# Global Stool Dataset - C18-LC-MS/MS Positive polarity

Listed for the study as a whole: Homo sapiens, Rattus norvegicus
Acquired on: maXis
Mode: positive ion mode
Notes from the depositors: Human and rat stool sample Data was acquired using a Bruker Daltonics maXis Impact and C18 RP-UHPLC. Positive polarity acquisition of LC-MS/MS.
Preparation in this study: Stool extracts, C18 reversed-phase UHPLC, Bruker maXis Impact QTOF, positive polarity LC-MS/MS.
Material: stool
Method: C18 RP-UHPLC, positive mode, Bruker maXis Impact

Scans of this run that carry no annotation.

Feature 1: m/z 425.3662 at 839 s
95.105:11 112.998:12 124.965:11 129.989:11 133.007:11 137.072:12 142.995:12 155.036:11 173.018:12 179.043:12 199.026:11 201.037:13 209.078:13 273.227:15 295.104:14 341.319:11 358.906:13 425.367:100

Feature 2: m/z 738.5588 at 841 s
117.089:8 166.134:9 212.138:7 268.819:7 293.038:8 323.035:7 368.893:7 427.334:7 607.395:8 667.286:8 672.461:8 683.376:7 719.493:9 734.537:8 736.192:8 736.514:13 736.595:9 738.556:100

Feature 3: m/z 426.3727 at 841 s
108.091:49 111.119:40 135.123:42 136.879:43 141.946:44 147.952:40 165.094:72 172.011:44 205.127:42 206.191:48 216.995:49 309.906:48 317.160:42 341.182:53 367.337:41 379.215:42 419.408:41 426.373:100

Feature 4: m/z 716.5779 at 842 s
247.237:13 252.270:29 253.270:9 254.244:9 264.271:100 265.279:32 272.269:12 282.277:26 467.838:8 506.496:11 507.489:9 518.497:32 519.513:20 520.519:8 536.505:17 537.482:9 537.524:16 557.191:8

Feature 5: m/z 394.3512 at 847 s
80.007:1 106.066:1 134.097:19 135.100:2 185.014:1 252.174:1 272.134:1 282.222:1 304.374:1 308.228:1 322.257:3 323.260:6 324.263:2 327.344:1 336.269:1 379.337:1 392.167:1 394.352:100

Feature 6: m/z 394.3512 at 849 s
106.067:1 119.082:1 134.098:21 135.101:3 226.957:1 282.220:1 313.165:1 322.256:3 323.265:6 324.270:1 394.351:100

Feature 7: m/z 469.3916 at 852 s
107.050:9 145.094:8 160.123:7 171.030:8 172.807:9 187.154:8 272.062:8 283.170:8 323.894:8 327.240:12 362.201:8 364.209:8 402.325:8 429.305:9 431.276:8 466.558:11 467.185:8 469.396:100

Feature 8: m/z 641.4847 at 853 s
141.128:21 177.158:18 180.110:18 239.152:22 249.159:21 259.179:14 261.146:21 277.141:16 279.238:16 321.246:31 343.223:18 366.850:14 457.385:14 467.834:15 509.099:15 609.460:15 639.471:20 641.487:100

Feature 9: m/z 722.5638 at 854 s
75.051:6 153.061:5 158.961:5 165.096:5 218.074:5 242.087:5 357.283:7 373.746:5 402.186:6 418.753:6 419.254:7 420.235:5 514.968:5 583.368:5 671.189:5 717.948:7 719.534:7 722.559:100

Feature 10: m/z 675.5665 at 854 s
135.114:11 149.134:23 170.209:10 185.136:11 187.155:12 189.122:11 211.147:10 221.158:14 229.192:12 265.260:14 283.261:14 299.259:14 311.268:14 339.272:25 357.285:100 358.286:24 359.284:11 375.303:12

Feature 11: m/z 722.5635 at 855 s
165.091:18 204.058:8 239.152:8 247.064:8 349.270:9 358.288:8 366.739:7 387.254:8 415.328:10 498.316:10 552.289:8 560.509:8 569.325:8 652.473:9 698.833:9 719.526:11 720.524:11 722.564:100

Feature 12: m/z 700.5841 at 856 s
108.082:12 153.105:12 186.127:13 228.054:13 244.167:12 252.270:14 255.238:12 264.269:100 265.272:24 282.287:20 371.245:12 386.754:16 490.501:16 520.518:30 521.517:16 522.530:14 683.562:16 698.561:13

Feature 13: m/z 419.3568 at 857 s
111.050:5 125.062:7 131.970:5 135.117:4 141.058:4 147.009:6 152.948:4 153.056:100 154.060:19 181.091:4 212.057:4 221.058:5 321.148:6 321.185:5 372.268:4 373.189:4 417.243:4 419.358:16

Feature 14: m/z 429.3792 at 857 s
107.086:9 133.100:8 137.100:9 139.077:10 149.097:18 165.093:100 176.081:13 177.091:8 191.110:12 201.130:9 203.114:8 205.125:20 206.129:9 219.146:12 233.151:9 371.226:10 427.362:13 429.379:12

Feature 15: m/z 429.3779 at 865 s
137.098:8 149.098:11 163.112:20 164.118:8 165.093:100 166.097:10 175.113:6 177.093:22 179.111:4 187.115:4 189.130:4 191.109:21 201.127:6 205.124:19 219.141:12 233.157:6 261.190:5 429.376:15

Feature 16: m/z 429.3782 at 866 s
135.083:7 137.098:8 139.075:8 149.098:13 159.120:8 163.114:28 165.093:100 166.096:10 175.116:9 177.093:13 179.104:7 191.109:17 201.131:6 205.124:19 219.140:11 233.158:6 427.322:7 429.374:14

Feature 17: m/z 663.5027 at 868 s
214.922:7 247.202:7 256.902:8 284.060:7 289.182:6 376.276:7 403.244:8 421.273:17 422.324:7 438.285:7 442.110:6 552.954:7 561.475:7 576.456:20 645.493:8 661.464:6 661.517:10 663.497:100

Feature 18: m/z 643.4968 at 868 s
124.091:13 145.062:19 237.227:20 266.257:14 285.177:12 291.879:14 294.247:14 295.254:20 301.179:11 319.271:11 381.286:14 389.249:18 453.377:12 468.880:13 537.213:11 641.397:14 641.484:35 643.496:100

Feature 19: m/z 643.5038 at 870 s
48.907:14 155.181:15 221.103:13 237.235:13 238.259:14 285.829:15 287.131:15 312.260:19 313.247:13 344.220:14 349.210:22 351.135:14 487.655:14 507.093:16 597.483:13 610.526:15 641.489:35 643.495:100

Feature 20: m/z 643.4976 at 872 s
145.061:18 177.106:12 190.915:13 250.261:12 266.900:13 274.240:11 274.731:20 284.855:12 339.269:11 389.127:11 417.798:13 437.262:11 545.417:12 598.410:11 640.400:12 641.482:19 641.593:14 643.500:100

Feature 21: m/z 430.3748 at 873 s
107.087:16 109.104:20 163.117:28 164.080:13 165.091:100 166.102:26 172.144:16 177.091:29 187.107:20 191.106:27 205.123:23 207.145:15 215.144:19 219.140:18 221.028:14 247.165:17 289.227:19 340.243:15

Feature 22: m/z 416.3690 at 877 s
107.049:7 122.075:8 123.081:8 135.079:3 137.059:6 138.071:3 150.069:23 151.077:100 152.080:20 153.085:4 164.084:3 165.092:3 173.096:3 177.097:4 191.107:17 192.113:2 205.150:2 416.368:22

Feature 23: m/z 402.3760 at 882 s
107.083:17 121.100:21 131.093:12 135.131:13 141.135:12 149.132:17 150.090:14 161.134:17 164.154:14 172.141:12 175.154:17 189.177:18 193.204:21 205.084:13 257.239:11 355.172:14 369.357:18 402.375:100

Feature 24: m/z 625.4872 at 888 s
116.067:10 166.095:11 189.133:11 206.138:13 218.913:10 222.184:10 261.144:15 309.933:11 337.030:10 539.659:10 565.478:10 621.604:11 622.038:11 623.031:14 623.395:20 623.464:11 623.974:13 625.483:100

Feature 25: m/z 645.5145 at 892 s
159.125:11 209.131:11 218.026:11 291.273:11 333.231:10 350.254:13 483.739:12 511.377:12 529.278:10 540.240:12 578.511:34 629.069:12 637.874:12 642.335:10 642.447:10 643.487:12 643.998:12 645.510:100

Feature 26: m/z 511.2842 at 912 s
111.089:32 123.122:32 133.084:31 142.940:100 162.979:27 230.192:25 265.102:29 283.261:40 284.269:31 287.132:30 299.055:31 327.231:25 334.832:33 365.136:26 421.402:23 443.152:37 443.277:38 465.414:24

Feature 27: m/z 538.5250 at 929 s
97.062:4 107.086:4 116.073:4 126.991:4 221.106:4 229.060:5 252.271:25 253.283:6 264.270:100 265.273:39 266.279:5 282.278:27 283.288:6 520.516:7 521.538:4 530.068:4 535.270:4 536.331:9

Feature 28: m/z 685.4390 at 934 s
144.082:4 255.164:4 367.091:4 372.246:4 385.280:6 409.266:3 440.264:3 467.478:3 515.064:4 561.494:4 619.368:5 620.863:4 643.281:3 681.803:3 683.193:4 683.325:5 683.434:6 685.439:100

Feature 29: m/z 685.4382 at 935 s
164.921:3 233.030:4 253.069:3 354.207:4 400.176:6 451.112:3 497.266:4 499.263:3 510.419:4 555.200:4 560.505:3 609.386:3 679.205:4 682.546:4 682.826:4 683.372:3 683.445:5 685.441:100

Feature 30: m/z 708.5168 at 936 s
113.068:10 394.688:10 439.208:13 467.310:10 495.268:100 495.933:11 496.266:19 497.271:15 534.466:12 551.329:66 551.397:16 552.335:40 607.397:86 608.398:35 663.450:81 663.605:10 664.458:57 665.466:26

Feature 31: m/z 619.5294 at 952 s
153.981:9 164.920:12 164.937:9 198.098:11 218.031:10 241.989:9 288.153:10 316.185:8 321.243:31 323.256:38 325.270:8 399.818:11 546.987:9 556.033:8 616.685:9 617.431:31 617.524:16 619.537:100

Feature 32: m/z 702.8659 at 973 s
90.976:3 158.964:28 159.963:4 196.821:2 226.951:100 227.957:4 228.949:2 252.868:2 289.922:3 294.939:9 362.926:16 363.928:5 396.247:3 430.912:8 431.924:3 476.913:2 489.857:2 498.898:2

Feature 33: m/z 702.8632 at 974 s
149.138:3 158.097:4 158.962:20 219.100:3 226.951:100 227.956:6 228.954:4 264.146:3 294.946:9 329.250:3 362.928:17 371.815:4 393.151:3 430.917:8 488.851:3 561.505:3 654.020:3 700.876:3

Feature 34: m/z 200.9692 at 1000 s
96.938:21 97.995:21 113.961:45 113.985:24 114.954:23 115.981:25 116.922:24 116.973:17 117.932:56 128.953:24 131.974:100 132.967:21 141.968:42 143.974:15 149.990:33 150.986:23 159.966:23 188.926:22
